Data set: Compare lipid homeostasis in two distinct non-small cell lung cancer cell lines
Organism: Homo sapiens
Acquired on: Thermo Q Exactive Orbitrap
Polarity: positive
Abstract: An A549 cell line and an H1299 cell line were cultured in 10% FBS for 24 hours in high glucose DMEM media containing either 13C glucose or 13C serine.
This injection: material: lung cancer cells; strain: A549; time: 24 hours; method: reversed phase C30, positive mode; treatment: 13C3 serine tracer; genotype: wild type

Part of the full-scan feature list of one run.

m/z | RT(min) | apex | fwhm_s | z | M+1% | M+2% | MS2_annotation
665.596 | 30.18 | 5.1e6 | 82 | 1 | 50 | - |
668.616 | 30.18 | 4.7e6 | 22 | - | - | - |
714.657 | 30.18 | 3.5e6 | 82 | - | - | - |
512.301 | 30.18 | 2.3e6 | 324 | - | - | - | C30H42NO6+
684.660 | 30.18 | 2.3e6 | 82 | - | - | - |
354.285 | 30.18 | 2.0e6 | 468 | - | - | - | C17H40NO6+
420.319 | 30.18 | 1.7e6 | 399 | - | - | - |
709.681 | 30.18 | 1.5e6 | 82 | - | - | - |
758.677 | 30.18 | 1.2e6 | 22 | - | - | - |
733.693 | 30.18 | 1.1e6 | 10 | 1 | 17 | - |
689.638 | 30.18 | 1.0e6 | 75 | 1 | 17 | - |
641.598 | 30.19 | 2.0e6 | 81 | - | - | - | C42H77N2O2+
271.220 | 30.25 | 1.3e6 | 602 | - | - | - |
702.645 | 30.71 | 4.7e6 | 19 | - | - | - |
685.624 | 30.78 | 1.9e8 | 60 | - | - | - | C44H81N2O3+
702.622 | 30.78 | 1.5e8 | 60 | 1 | 27 | 5 |
681.651 | 30.78 | 1.5e8 | 60 | 1 | 48 | - | C42H85N2O4+
984.878 | 30.78 | 2.9e7 | 60 | 1 | 36 | 8 |
687.631 | 30.78 | 2.4e7 | 60 | - | - | - |
760.694 | 30.78 | 1.3e7 | 60 | 1 | 52 | 13 |
667.613 | 30.78 | 1.1e7 | 52 | - | - | - |
744.698 | 30.78 | 1.1e7 | 52 | 1 | 51 | - |
716.666 | 30.78 | 8.0e6 | 52 | - | - | - |
713.655 | 30.78 | 7.8e6 | 60 | - | - | - | C46H85N2O3+
729.650 | 30.78 | 7.4e6 | 60 | - | - | - |
968.883 | 30.78 | 7.2e6 | 38 | - | - | - |
732.661 | 30.78 | 7.0e6 | 52 | 1 | 59 | - |
774.708 | 30.78 | 4.6e6 | 37 | 1 | 52 | 14 |
718.617 | 30.78 | 4.2e6 | 38 | - | - | - |
663.454 | 30.78 | 3.7e6 | 86 | - | - | - |
742.682 | 30.78 | 3.1e6 | 86 | - | - | - |
700.607 | 30.78 | 2.8e6 | 37 | - | - | - |
384.326 | 30.78 | 2.3e6 | 60 | - | - | - |
739.704 | 30.78 | 1.8e6 | 6 | - | - | - |
939.849 | 30.78 | 1.6e6 | 38 | - | - | - |
875.679 | 30.78 | 1.6e6 | 6 | - | - | - |
664.644 | 30.78 | 1.6e6 | 6 | - | - | - |
679.636 | 30.78 | 1.4e6 | 36 | - | - | - |
209.201 | 30.78 | 1.4e6 | 624 | 1 | 17 | - |
879.652 | 30.78 | 1.4e6 | 3 | - | - | - |
